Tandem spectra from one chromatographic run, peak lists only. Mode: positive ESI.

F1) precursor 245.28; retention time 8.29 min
- 120.52   29
- 131.51   9
- 172.34   9
- 181.35   16
- 182.18   6
- 187.24   7
- 200.23   21
- 201.13   7
- 216.15   14
- 217.21   100
- 218.23   12
- 222.11   6
- 225.99   24
- 226.34   8
- 227.20   30
- 228.03   13
- 229.07   13
- 232.13   6

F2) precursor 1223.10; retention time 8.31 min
- 695.97   3
- 716.00   3
- 858.04   2
- 878.04   16
- 1040.08   44
- 1041.21   2
- 1222.95   100
- 1223.21   12

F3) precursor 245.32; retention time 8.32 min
- 120.48   40
- 171.38   9
- 181.26   25
- 187.22   10
- 189.10   16
- 195.29   9
- 200.19   12
- 204.03   12
- 215.14   7
- 217.22   100
- 217.61   15
- 218.34   7
- 226.08   43
- 227.14   44
- 227.43   8
- 228.24   10
- 229.17   21
- 235.01   7

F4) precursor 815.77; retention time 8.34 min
- 267.18   5
- 268.99   16
- 270.03   5
- 271.02   8
- 299.15   13
- 355.07   100
- 356.09   19
- 359.08   6
- 429.23   17
- 503.07   11
- 556.76   5
- 602.15   8
- 617.63   6
- 643.26   5
- 684.26   5
- 716.11   5
- 780.05   5
- 795.91   6

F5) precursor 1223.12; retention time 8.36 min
- 716.09   3
- 716.97   2
- 878.08   17
- 879.12   3
- 1040.11   42
- 1041.14   6
- 1222.92   100
- 1223.22   25

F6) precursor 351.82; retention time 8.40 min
- 284.19   11
- 293.13   7
- 305.65   29
- 306.15   14
- 311.16   6
- 314.69   42
- 315.20   7
- 316.05   8
- 329.30   100
- 329.59   20
- 330.35   26
- 332.14   11
- 332.62   6
- 333.15   11
- 335.12   6
- 341.71   17
- 342.20   17
- 342.73   6

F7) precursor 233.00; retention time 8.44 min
- 121.38   7
- 135.13   55
- 170.41   13
- 177.52   14
- 184.38   11
- 186.35   15
- 188.50   12
- 191.15   14
- 196.15   7
- 206.18   8
- 211.64   21
- 214.16   100
- 215.22   59
- 216.16   31
- 216.79   16
- 217.22   8
- 225.26   9
- 231.12   7

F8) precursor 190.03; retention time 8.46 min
- 127.53   4
- 128.46   5
- 144.33   4
- 149.17   9
- 161.31   4
- 170.41   8
- 171.20   12
- 172.28   14
- 173.17   100
- 173.46   12
- 174.14   5
- 174.47   4

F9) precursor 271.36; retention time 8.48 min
- 165.31   20
- 173.62   14
- 195.29   100
- 215.21   15
- 225.23   19
- 227.24   14
- 230.07   29
- 231.00   15
- 239.13   12
- 241.25   13
- 243.10   14
- 245.14   11
- 248.10   24
- 250.03   10
- 252.15   33
- 253.12   49
- 254.08   24
- 255.04   33

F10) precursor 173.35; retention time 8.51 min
- 115.42   19
- 127.35   65
- 127.64   9
- 129.45   9
- 130.48   6
- 132.27   11
- 140.40   6
- 142.32   8
- 143.23   100
- 144.08   6
- 145.23   8
- 150.28   13
- 154.33   12
- 155.20   26
- 156.35   17
- 157.28   11
- 158.35   7
- 165.25   12

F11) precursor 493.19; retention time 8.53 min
- 268.18   7
- 274.17   9
- 283.20   7
- 292.18   12
- 314.21   19
- 341.38   5
- 456.08   6
- 457.31   93
- 457.61   14
- 458.24   40
- 459.20   8
- 464.13   4
- 473.33   7
- 474.17   6
- 475.28   100
- 476.29   28
- 476.54   5
- 477.11   5

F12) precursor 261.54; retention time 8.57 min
- 136.44   40
- 136.65   10
- 190.20   13
- 193.18   10
- 202.16   24
- 207.01   12
- 216.20   21
- 217.46   18
- 218.18   16
- 219.09   17
- 220.09   10
- 229.01   22
- 231.03   14
- 233.25   97
- 242.15   57
- 243.17   100
- 244.06   42
- 245.26   43

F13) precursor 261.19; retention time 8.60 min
- 136.41   40
- 186.31   9
- 204.51   19
- 214.21   11
- 215.22   18
- 216.27   10
- 217.09   11
- 219.16   10
- 222.12   21
- 223.19   14
- 227.11   9
- 233.18   100
- 242.08   88
- 243.18   67
- 244.19   18
- 245.16   26
- 246.03   9
- 261.26   13

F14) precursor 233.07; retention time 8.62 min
- 175.19   23
- 182.13   33
- 184.41   25
- 186.24   35
- 187.25   20
- 190.21   20
- 192.06   47
- 202.01   26
- 210.01   43
- 211.14   20
- 212.12   19
- 212.51   18
- 214.12   46
- 215.13   100
- 216.21   65
- 217.10   49
- 218.16   21
- 220.20   29

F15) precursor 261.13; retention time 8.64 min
- 136.46   51
- 165.27   14
- 201.16   12
- 204.33   11
- 218.26   8
- 219.09   17
- 220.06   15
- 233.19   100
- 237.03   7
- 239.21   8
- 242.10   56
- 243.18   48
- 243.52   9
- 244.09   42
- 244.43   7
- 245.02   20
- 246.13   7
- 249.51   10

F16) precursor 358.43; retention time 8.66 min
- 207.23   15
- 283.21   37
- 284.13   9
- 292.12   78
- 292.66   25
- 293.10   8
- 308.13   18
- 313.14   25
- 313.65   37
- 314.18   22
- 321.62   28
- 322.15   100
- 322.67   33
- 327.59   10
- 340.14   9
- 340.77   10
- 342.11   7
- 349.13   8

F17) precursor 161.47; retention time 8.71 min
- 114.38   6
- 119.85   5
- 120.54   13
- 130.75   8
- 132.26   24
- 134.50   6
- 142.26   100
- 142.61   10
- 143.34   31
- 143.65   8
- 144.17   32
- 146.21   8
- 148.89   15
- 149.26   8
- 151.38   17
- 152.25   7
- 154.76   20
- 156.01   20

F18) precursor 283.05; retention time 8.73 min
- 130.32   34
- 132.43   19
- 153.44   25
- 177.37   32
- 207.29   21
- 211.18   19
- 239.10   35
- 241.03   23
- 242.09   27
- 247.27   43
- 256.09   17
- 260.05   17
- 264.09   21
- 265.20   100
- 265.86   20
- 266.26   35
- 267.22   26
- 283.09   27

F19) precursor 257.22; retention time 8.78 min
- 131.40   18
- 149.29   16
- 195.32   38
- 198.25   24
- 201.53   23
- 210.18   23
- 215.19   33
- 217.10   17
- 218.11   20
- 219.35   38
- 225.19   27
- 228.16   38
- 229.25   30
- 238.22   100
- 239.08   74
- 239.32   23
- 240.04   87
- 241.17   47

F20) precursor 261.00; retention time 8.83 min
- 136.43   42
- 156.59   9
- 175.22   9
- 203.19   9
- 215.28   18
- 216.14   22
- 219.31   10
- 221.14   12
- 224.38   8
- 232.21   12
- 233.18   100
- 234.06   15
- 234.66   8
- 238.98   14
- 242.09   39
- 243.16   81
- 244.09   36
- 245.16   24

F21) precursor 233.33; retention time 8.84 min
- 186.21   25
- 187.33   24
- 189.28   23
- 190.21   30
- 191.15   62
- 195.22   46
- 197.13   29
- 201.98   47
- 204.16   51
- 207.07   26
- 210.10   35
- 214.19   96
- 215.18   100
- 216.12   71
- 216.87   39
- 217.29   51
- 218.07   80
- 218.38   24

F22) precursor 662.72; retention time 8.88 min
- 296.22   6
- 314.24   22
- 443.26   5
- 461.23   16
- 462.31   4
- 501.27   10
- 519.30   4
- 625.35   5
- 626.39   51
- 627.37   20
- 628.36   4
- 643.46   8
- 644.36   100
- 644.64   7
- 645.31   33
- 646.32   5

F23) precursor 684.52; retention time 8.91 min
- 485.29   7
- 569.34   4
- 611.31   4
- 641.36   100
- 641.63   12
- 642.27   40
- 643.34   8

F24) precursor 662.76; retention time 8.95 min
- 296.21   7
- 314.24   20
- 443.28   7
- 461.26   16
- 501.34   11
- 583.35   4
- 601.38   4
- 625.36   5
- 626.35   63
- 627.36   22
- 628.42   5
- 643.40   8
- 644.36   100
- 644.60   6
- 645.32   31
- 646.37   6

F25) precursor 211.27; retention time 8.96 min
- 125.45   16
- 142.14   16
- 153.32   59
- 155.38   17
- 166.59   19
- 167.31   17
- 171.18   10
- 172.29   17
- 173.25   37
- 181.27   16
- 181.95   18
- 182.39   15
- 183.33   100
- 191.29   15
- 192.22   41
- 193.29   65
- 194.25   44
- 195.24   27

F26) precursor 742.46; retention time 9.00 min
- 266.99   11
- 281.11   16
- 299.14   100
- 300.02   16
- 346.88   15
- 359.07   31
- 429.09   52
- 430.13   34
- 498.76   12
- 503.13   78
- 504.09   36
- 505.06   14
- 589.20   11
- 621.05   14
- 684.40   38
- 704.01   14
- 722.37   20
- 731.78   11

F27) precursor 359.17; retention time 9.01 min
- 207.26   12
- 283.21   48
- 283.43   11
- 284.20   8
- 292.15   55
- 292.61   20
- 313.12   23
- 313.64   74
- 314.16   23
- 314.64   8
- 322.12   100
- 322.62   39
- 323.14   14
- 337.21   8
- 338.10   11
- 340.11   12
- 341.19   11
- 342.13   12

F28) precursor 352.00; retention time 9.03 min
- 284.64   7
- 293.09   6
- 305.67   29
- 306.18   16
- 311.08   8
- 314.67   22
- 315.15   15
- 316.12   6
- 329.30   100
- 329.57   13
- 330.30   15
- 330.55   6
- 332.07   5
- 333.12   9
- 334.14   8
- 335.05   8
- 341.67   15
- 342.15   15

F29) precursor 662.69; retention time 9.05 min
- 296.22   6
- 314.21   24
- 443.29   5
- 461.28   14
- 501.31   8
- 502.33   4
- 519.31   7
- 583.41   4
- 601.35   5
- 625.42   6
- 626.40   65
- 627.37   28
- 628.43   4
- 643.37   9
- 644.36   100
- 644.67   7
- 645.33   33
- 646.34   5

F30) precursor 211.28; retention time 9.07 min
- 125.41   16
- 138.28   15
- 153.35   35
- 154.59   8
- 155.44   12
- 163.21   13
- 166.45   11
- 167.41   13
- 173.15   29
- 181.33   9
- 182.29   13
- 183.30   100
- 191.26   20
- 192.22   22
- 193.17   29
- 194.18   24
- 195.00   10
- 196.38   14

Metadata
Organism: Actinobacteria
Instrument: amaZon ETD
Preparation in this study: 1 L cultures in IPS-2 medium extracted with EtOAc or BuOH; 100 ug analysed by LC-MS/MS on amaZon ETD ion trap.
This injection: strain: CNQ027; extract: ethyl acetate; medium: IPS-2; method: amaZon ETD ion trap
Data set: actinomycete CNQ796, CNQ027, CNP993, CNP994, CNT335, CNX449, CNX657 extracts
